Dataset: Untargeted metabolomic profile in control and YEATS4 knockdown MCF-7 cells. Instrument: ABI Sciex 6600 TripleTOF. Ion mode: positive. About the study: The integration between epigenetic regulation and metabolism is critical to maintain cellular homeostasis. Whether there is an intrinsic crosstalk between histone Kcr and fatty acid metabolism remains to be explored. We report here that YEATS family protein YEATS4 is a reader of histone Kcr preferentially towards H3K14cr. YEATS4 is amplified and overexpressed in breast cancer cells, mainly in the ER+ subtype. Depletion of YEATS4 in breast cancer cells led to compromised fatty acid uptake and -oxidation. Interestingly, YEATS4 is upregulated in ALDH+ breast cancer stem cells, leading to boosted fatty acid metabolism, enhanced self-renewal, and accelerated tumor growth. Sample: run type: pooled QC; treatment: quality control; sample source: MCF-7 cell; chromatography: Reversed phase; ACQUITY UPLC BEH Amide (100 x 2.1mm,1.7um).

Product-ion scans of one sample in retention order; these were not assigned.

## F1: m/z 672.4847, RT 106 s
# tall (> 20 %)
86.095 184.083 272.138 319.197 459.301 580.568 585.856 613.416 672.487
# medium (5–20 %)
69.940 116.073 144.067 164.104 171.064 173.077 196.974 197.126 199.108

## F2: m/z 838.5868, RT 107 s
# tall (> 20 %)
184.078
# medium (5–20 %)
185.088 186.087 216.046 262.062 387.308 697.580 753.558 758.609 819.507 820.573
# short (≤ 5 %)
150.095 163.072 171.097 202.846 213.923 234.817 374.069

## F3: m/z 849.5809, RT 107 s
# tall (> 20 %)
184.081 185.082 547.508 574.502 803.581 831.617 838.679
# medium (5–20 %)
184.828 185.855 202.974 219.868 220.836 250.065 265.321 267.316 294.973 308.918 327.231

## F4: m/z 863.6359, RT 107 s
# tall (> 20 %)
184.078
# medium (5–20 %)
849.630
# short (≤ 5 %)
155.205 156.844 179.920 185.092 246.268 285.796 287.797 306.872 393.974 403.411 409.733 575.513 603.550 623.531 704.560 813.868

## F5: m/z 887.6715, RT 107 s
# tall (> 20 %)
184.083 863.673
# medium (5–20 %)
171.852 178.025 179.992 185.090 217.105 226.187 227.766 229.054 229.754 278.861 285.001 351.051 358.375 373.154 374.415 818.578

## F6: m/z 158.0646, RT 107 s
# tall (> 20 %)
130.069
# medium (5–20 %)
77.042 98.072 103.058 131.076 143.078
# short (≤ 5 %)
45.065 81.040 82.030 91.053 94.064 102.096 105.052 115.063 116.085 117.054 128.064 142.058

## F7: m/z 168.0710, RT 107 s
# tall (> 20 %)
67.055 94.067 122.062 150.060
# medium (5–20 %)
53.039 65.042 77.040 79.056 93.060 106.069
# short (≤ 5 %)
41.039 78.033 81.033 95.052 110.063 123.070 148.039 168.068

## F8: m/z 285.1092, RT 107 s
# tall (> 20 %)
67.058 94.067 122.065 150.059 214.104 242.100
# medium (5–20 %)
53.040 77.039 81.034 106.069 146.089 148.044 159.095 171.103 186.116 197.104 212.094 268.100

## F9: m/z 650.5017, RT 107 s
# tall (> 20 %)
184.079 650.500
# short (≤ 5 %)
86.103 509.468

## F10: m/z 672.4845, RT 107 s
# tall (> 20 %)
184.079 650.504 672.494
# medium (5–20 %)
44.902 86.102 96.878 125.005 229.049 233.087 396.248 413.305 429.168 467.414 489.409 509.490 531.419 564.344 613.398

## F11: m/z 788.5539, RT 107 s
# tall (> 20 %)
184.078 185.086
# medium (5–20 %)
186.089 647.536 770.604
# short (≤ 5 %)
71.075 86.103 100.084 125.000 132.024 188.142 299.983 337.277 452.282 603.522 613.419 745.524 786.210

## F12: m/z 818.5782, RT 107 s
# tall (> 20 %)
184.081 788.639
# medium (5–20 %)
647.529 677.577 725.404
# short (≤ 5 %)
62.086 108.929 114.152 130.157 153.168 185.057 212.841 233.931 251.293 271.788 282.250 282.897 312.965

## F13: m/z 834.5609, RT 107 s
# tall (> 20 %)
184.079
# short (≤ 5 %)
86.091 125.005 185.091 186.085 210.786 282.057 355.086 356.079 356.915 425.085 440.981 479.302 505.109 677.588 818.541 818.694 832.038

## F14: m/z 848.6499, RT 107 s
# tall (> 20 %)
184.081 834.646 848.655
# medium (5–20 %)
707.615 830.619
# short (≤ 5 %)
59.909 182.225 194.238 215.020 377.835 385.274 428.333 549.486 566.596 573.512 575.529 639.532 660.911

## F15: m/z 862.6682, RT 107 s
# tall (> 20 %)
184.079 862.665
# short (≤ 5 %)
82.080 86.095 125.010 185.080 209.804 221.163 258.254 262.048 376.339 399.179 475.745 483.266 575.506 598.409 623.523 848.618

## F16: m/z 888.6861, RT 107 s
# tall (> 20 %)
184.081 862.673 888.682
# medium (5–20 %)
72.083
# short (≤ 5 %)
65.998 125.915 127.042 131.930 141.961 156.904 207.117 234.884 238.134 281.321 284.291 313.716 330.843 475.957

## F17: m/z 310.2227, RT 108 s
# tall (> 20 %)
57.076 101.068 123.120 180.076 198.090 236.135 264.219
# medium (5–20 %)
60.894 63.938 102.089 125.066 127.078 135.043 135.939 136.070 149.093 152.076 156.043

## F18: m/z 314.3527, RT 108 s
# tall (> 20 %)
136.064 296.345 314.351
# medium (5–20 %)
57.070 62.060 71.087 96.084 97.027 109.063 120.089 130.072 153.099 159.052 161.042 164.059 175.998 182.087 280.136

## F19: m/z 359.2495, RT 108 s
# tall (> 20 %)
67.055 81.073 97.013 107.090 109.105 121.103 238.226 269.118 279.187 286.136 288.126 296.217 314.242 314.354 342.228 359.253
# medium (5–20 %)
57.070 91.058

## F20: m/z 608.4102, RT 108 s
# tall (> 20 %)
89.062 133.089 177.118 184.079 591.389 608.410
# medium (5–20 %)
117.095 131.065 175.108 221.147 223.164 238.219 251.191 265.181 309.197 314.217 330.074 342.238

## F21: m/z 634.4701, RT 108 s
# tall (> 20 %)
184.072 493.437
# medium (5–20 %)
89.061 109.104 233.868 309.353 327.081 351.309 360.068 386.213 429.384 462.435 465.368 467.374 473.162 586.818 591.389 618.767

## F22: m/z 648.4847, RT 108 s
# tall (> 20 %)
184.079
# medium (5–20 %)
493.441 507.465
# short (≤ 5 %)
100.998 265.165 301.931 305.173 324.342 351.314 393.394 394.244 396.141 398.904 400.267 468.329 630.508 631.409 646.499

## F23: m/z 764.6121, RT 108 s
# tall (> 20 %)
184.079 623.537
# medium (5–20 %)
339.307 730.561
# short (≤ 5 %)
67.056 117.074 121.104 123.089 201.177 243.217 313.291 480.327 507.465 621.580 624.524 648.416 721.530 746.564

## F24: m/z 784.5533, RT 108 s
# tall (> 20 %)
184.079
# short (≤ 5 %)
86.098 185.080 186.087 262.060 522.364 623.523 643.540 764.608 782.188

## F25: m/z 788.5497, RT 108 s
# tall (> 20 %)
184.081 784.607
# medium (5–20 %)
185.082 186.087 647.529
# short (≤ 5 %)
60.085 86.098 87.103 104.111 125.011 164.014 173.116 184.916 187.151 643.555 726.525 754.565 770.624

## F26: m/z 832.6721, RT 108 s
# tall (> 20 %)
184.079 788.643
# medium (5–20 %)
185.080 577.541 647.522
# short (≤ 5 %)
98.976 104.107 125.003 127.105 168.070 210.806 221.097 271.121 281.052 330.994 346.740 355.099 356.079

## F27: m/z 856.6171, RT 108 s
# tall (> 20 %)
184.078 832.630 856.620
# medium (5–20 %)
58.988 88.940 153.137 170.128 215.942 290.064 522.358 570.322 574.286 599.455 601.552 678.565 684.406 722.308 755.561

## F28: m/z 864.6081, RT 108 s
# tall (> 20 %)
184.079 856.629
# medium (5–20 %)
160.210 185.080 203.048 215.973 256.725 262.067 276.091 366.718 414.380 436.169 479.157 541.229 706.695 714.202 723.615 736.407

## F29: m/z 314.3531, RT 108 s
# tall (> 20 %)
97.034 136.070 296.340 314.356
# medium (5–20 %)
44.049 57.068 67.888 85.980 95.089 158.058 159.073 164.072 190.081 193.797 194.132 194.889 199.870 199.989

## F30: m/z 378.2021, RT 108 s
# tall (> 20 %)
74.062 116.074 126.057 134.088 139.052 144.073 165.108 173.105 199.116 209.102 217.123 235.147 280.134 282.151 300.163 314.359 324.167 342.184

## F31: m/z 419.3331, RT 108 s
# tall (> 20 %)
57.071 71.092 85.106 115.077 149.027
# medium (5–20 %)
94.109 113.132 126.937 134.086 162.031 179.905 195.063 195.881 204.126 209.102 213.088 216.987 260.942

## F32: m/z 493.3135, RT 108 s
# tall (> 20 %)
133.093 155.016 265.261 339.304
# medium (5–20 %)
69.074 71.083 89.062 95.084 97.063 109.080 121.109 123.122 139.132 150.004 177.126 221.141 229.049 238.792

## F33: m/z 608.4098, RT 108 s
# tall (> 20 %)
89.062 133.087 177.118 184.081 591.375 608.417
# medium (5–20 %)
45.033 81.069 87.047 88.077 141.021 158.804 219.130 221.151 225.230 227.177 467.435 547.370

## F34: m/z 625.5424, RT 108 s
# tall (> 20 %)
339.314 625.546
# medium (5–20 %)
69.072 89.069 91.060 93.074 109.145 119.087 129.073 133.097 189.167 203.172 211.822 222.080 225.169 265.170 266.109 269.215

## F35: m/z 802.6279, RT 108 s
# tall (> 20 %)
184.080 784.619 802.636
# medium (5–20 %)
124.997 547.505 625.546 743.503
# short (≤ 5 %)
185.076 186.079 224.284 343.000 351.335 392.391 410.874 431.790 440.988 513.964 619.480

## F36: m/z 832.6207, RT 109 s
# tall (> 20 %)
184.081 832.618
# medium (5–20 %)
784.634 802.620
# short (≤ 5 %)
86.107 104.117 166.067 185.074 221.074 225.157 225.997 279.748 281.052 341.015 355.094 504.364 506.415 773.529

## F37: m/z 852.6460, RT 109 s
# tall (> 20 %)
184.078 754.549 832.630 834.614
# medium (5–20 %)
69.035 73.891 106.041 136.893 165.886 174.227 216.230 228.055 251.249 295.120 305.846 577.551 578.544 597.529

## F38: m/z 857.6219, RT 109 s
# tall (> 20 %)
100.080 163.949 184.081 189.067 264.029 309.818 313.278 322.911 368.402 439.531 454.431 456.555 569.490 577.500 599.520 600.532 711.516 852.656

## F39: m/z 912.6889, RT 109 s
# tall (> 20 %)
857.612 912.689
# medium (5–20 %)
158.960 178.873 184.089 276.054 295.064 314.930 322.199 377.420 397.258 404.309 409.025 456.410 459.355 478.330 503.440 511.485

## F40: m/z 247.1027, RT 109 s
# tall (> 20 %)
136.069 146.061
# medium (5–20 %)
76.021 81.072 86.991 91.056 103.058 119.018 130.052 133.103 144.063 145.074 149.031 150.879 153.165 155.801 156.901 172.103

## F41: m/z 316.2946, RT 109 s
# tall (> 20 %)
60.044 67.056 157.086 216.133 250.261 256.108 257.119 260.243 262.258 280.275
# medium (5–20 %)
57.072 83.051 85.099 93.074 109.108 130.071 158.082 211.121

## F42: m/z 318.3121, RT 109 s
# tall (> 20 %)
42.035 56.052 60.047 69.068 95.082 148.084 252.272 264.276 270.293 282.290 300.302
# medium (5–20 %)
44.051 57.070 83.087 84.082 113.061 130.167 147.087

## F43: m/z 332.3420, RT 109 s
# tall (> 20 %)
91.054 98.986 240.284
# medium (5–20 %)
46.908 58.074 60.045 86.971 87.101 95.110 139.057 219.197 223.072 260.111 270.296 272.066 282.281 297.115 326.974

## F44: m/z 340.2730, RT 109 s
# tall (> 20 %)
69.072 96.083 114.093 209.175 226.204 227.179 322.259
# medium (5–20 %)
63.014 68.052 91.057 113.118 136.061 145.087 159.863 171.062 173.100 214.067 271.218

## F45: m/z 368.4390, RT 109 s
# tall (> 20 %)
368.437
# medium (5–20 %)
245.160
# short (≤ 5 %)
60.081 67.055 101.051 136.056 177.146 209.177 236.863 236.965 238.169 239.109 240.731 244.160 322.267 340.255 340.400 350.327

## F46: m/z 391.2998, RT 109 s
# tall (> 20 %)
149.024 368.442
# medium (5–20 %)
71.088 111.048 133.106 167.039
# short (≤ 5 %)
46.014 67.900 114.911 196.887 214.246 249.095 250.090 251.100 251.909 253.206 331.191 355.192

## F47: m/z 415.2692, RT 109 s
# tall (> 20 %)
70.067 86.102 116.070 134.091 136.069 141.108 169.105 229.156 247.173
# medium (5–20 %)
60.046 76.962 119.085 149.036 157.138 181.089 184.043 194.881 208.192

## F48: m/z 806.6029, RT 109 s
# tall (> 20 %)
184.080 806.611
# medium (5–20 %)
665.537
# short (≤ 5 %)
58.964 69.933 71.075 86.103 95.089 124.999 134.084 137.842 146.981 169.103 496.367 647.518 747.524 789.571 804.102

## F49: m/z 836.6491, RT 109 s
# tall (> 20 %)
184.080 806.611 836.645
# short (≤ 5 %)
86.100 98.985 104.109 125.000 166.069 185.082 204.856 262.058 322.045 339.299 627.569 665.566 695.606 805.821 834.115

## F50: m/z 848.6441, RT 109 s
# tall (> 20 %)
184.080 836.653
# medium (5–20 %)
247.147 549.496 707.630 830.615
# short (≤ 5 %)
48.898 67.956 155.925 175.134 231.051 253.943 304.201 334.128 385.274 389.470 449.913 474.897

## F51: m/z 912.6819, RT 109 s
# tall (> 20 %)
184.083 848.610 912.672
# medium (5–20 %)
45.045 46.011 101.133 123.031 150.172 163.092 209.234 224.093 262.299 265.044 299.681 303.131 345.167 362.788 655.205

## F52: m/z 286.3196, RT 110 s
# tall (> 20 %)
44.051 45.037 62.065 64.904 69.073 89.065 95.972 103.063 117.035 125.073 126.038 133.090 140.107 165.076 166.016 215.107 243.103 268.310

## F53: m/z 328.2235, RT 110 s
# tall (> 20 %)
41.998 57.077 65.909 69.072 70.030 88.040 98.987 107.090 138.056 148.116 156.071 180.073 184.144 198.086 253.137 254.147 310.209 328.223

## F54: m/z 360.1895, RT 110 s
# tall (> 20 %)
53.923 58.941 69.041 87.048 96.069 96.951 97.992 116.056 134.084 134.852 149.038 160.096 169.065 183.084 185.176 199.116 268.317 297.214

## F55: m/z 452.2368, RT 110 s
# tall (> 20 %)
120.083 279.187
# medium (5–20 %)
65.002 67.941 79.035 86.103 89.063 103.061 121.074 133.087 140.108 146.066 174.068 217.086 225.971 233.160 249.077 280.271

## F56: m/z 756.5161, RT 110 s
# tall (> 20 %)
184.078
# short (≤ 5 %)
86.102 262.053 573.492 615.527 697.498

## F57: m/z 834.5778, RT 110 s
# tall (> 20 %)
184.080 756.589
# medium (5–20 %)
185.084 615.541
# short (≤ 5 %)
125.000 142.947 172.110 186.085 251.285 351.127 625.547 693.588 697.498 736.896 754.256 800.385 816.597 832.042

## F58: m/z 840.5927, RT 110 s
# tall (> 20 %)
184.082 834.635
# medium (5–20 %)
46.979 699.560 755.565 792.480
# short (≤ 5 %)
56.059 109.123 168.913 185.069 266.880 267.843 275.865 296.004 330.394 346.662 348.420 361.294

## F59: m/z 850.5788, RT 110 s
# tall (> 20 %)
69.897 139.059 151.986 184.080 209.120 277.108 295.883 386.404 451.491 474.034 476.282 485.271 490.912 541.448 575.527 817.585 832.614 840.614

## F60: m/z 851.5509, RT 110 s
# tall (> 20 %)
134.917 155.075 158.979 181.920 184.072 185.074 199.811 201.253 224.954 241.115 246.849 259.131 284.910 576.545 710.606 753.577 833.620 834.553

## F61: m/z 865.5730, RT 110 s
# tall (> 20 %)
184.078 780.593 851.664
# medium (5–20 %)
139.962 168.849 185.078 262.060 270.825 285.822 301.157 334.748 385.286 402.356 437.662 457.315 489.173 504.898 552.521

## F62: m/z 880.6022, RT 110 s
# tall (> 20 %)
125.852 134.831 178.094 182.064 184.080 220.813 252.036 310.977 391.087 425.485 459.975 466.901 539.929 552.099 602.573 625.543 780.577 865.711

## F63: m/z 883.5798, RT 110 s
# tall (> 20 %)
119.961 184.074 259.876 289.706 309.991 344.969 365.078 393.444 397.180 403.360 434.326 485.974 523.489 560.708 562.676 623.538 625.550 759.247

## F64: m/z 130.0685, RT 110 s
# tall (> 20 %)
77.041 103.058 130.071
# medium (5–20 %)
105.049 128.056
# short (≤ 5 %)
41.043 42.034 44.005 51.027 53.038 57.073 70.075 84.069 101.041 102.053 104.046 107.060 107.884

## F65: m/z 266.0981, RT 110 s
# tall (> 20 %)
59.050 130.071 136.064
# medium (5–20 %)
45.036 57.034 77.042 87.046 93.039 97.071 100.077 101.066 103.060 105.049 114.865 115.853 119.062 223.984 249.204

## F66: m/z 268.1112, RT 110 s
# tall (> 20 %)
59.049 67.057 81.048 122.075 123.077 125.096 136.069 210.160 223.139 223.984 238.146 240.158
# medium (5–20 %)
55.057 56.008 71.061 73.031 86.038 89.062

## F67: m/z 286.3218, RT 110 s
# tall (> 20 %)
43.057 44.049 45.034 54.061 57.071 58.069 59.051 62.064 63.054 67.057 71.088 89.062 103.041 107.051 109.111 123.056 145.882 243.090

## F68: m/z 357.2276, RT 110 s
# tall (> 20 %)
103.073 155.081 161.104 169.138 185.057 191.111 211.086 213.067 222.065 238.098 240.069 241.056 242.302 250.085 284.100 286.083 286.326 340.278

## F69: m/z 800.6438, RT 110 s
# tall (> 20 %)
184.082 782.597 800.647
# medium (5–20 %)
641.539
# short (≤ 5 %)
67.055 72.031 86.102 123.155 125.003 138.099 155.074 157.816 165.982 723.536 734.163 741.485 783.604 798.128

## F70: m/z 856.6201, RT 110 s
# tall (> 20 %)
184.080 808.620
# medium (5–20 %)
856.629
# short (≤ 5 %)
42.055 146.993 199.930 289.306 349.297 357.208 392.405 424.923 446.408 450.276 475.292 493.772 625.540 749.540 797.545

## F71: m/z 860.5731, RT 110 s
# tall (> 20 %)
86.096 184.082 600.529 603.533 856.629 858.592
# medium (5–20 %)
55.083 66.951 107.141 163.949 170.846 185.086 205.774 230.944 262.067 265.033 310.672 340.076

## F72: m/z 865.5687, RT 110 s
# tall (> 20 %)
184.083 185.080 605.568 698.516 710.452 780.593 860.669
# medium (5–20 %)
131.869 179.950 258.272 266.967 269.132 284.022 326.804 367.030 369.266 377.453 418.286

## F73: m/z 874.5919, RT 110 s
# tall (> 20 %)
86.972 129.891 184.078 204.082 209.248 245.209 258.265 316.331 318.675 407.880 411.034 453.389 473.850 599.531 648.445 780.589 819.635 865.698

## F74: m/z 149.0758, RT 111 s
# tall (> 20 %)
65.039 121.030
# medium (5–20 %)
45.035 61.038 67.032 77.022 78.035 80.024 93.036 94.071 122.062 132.048
# short (≤ 5 %)
40.968 43.017 44.905 46.062 47.029 53.009
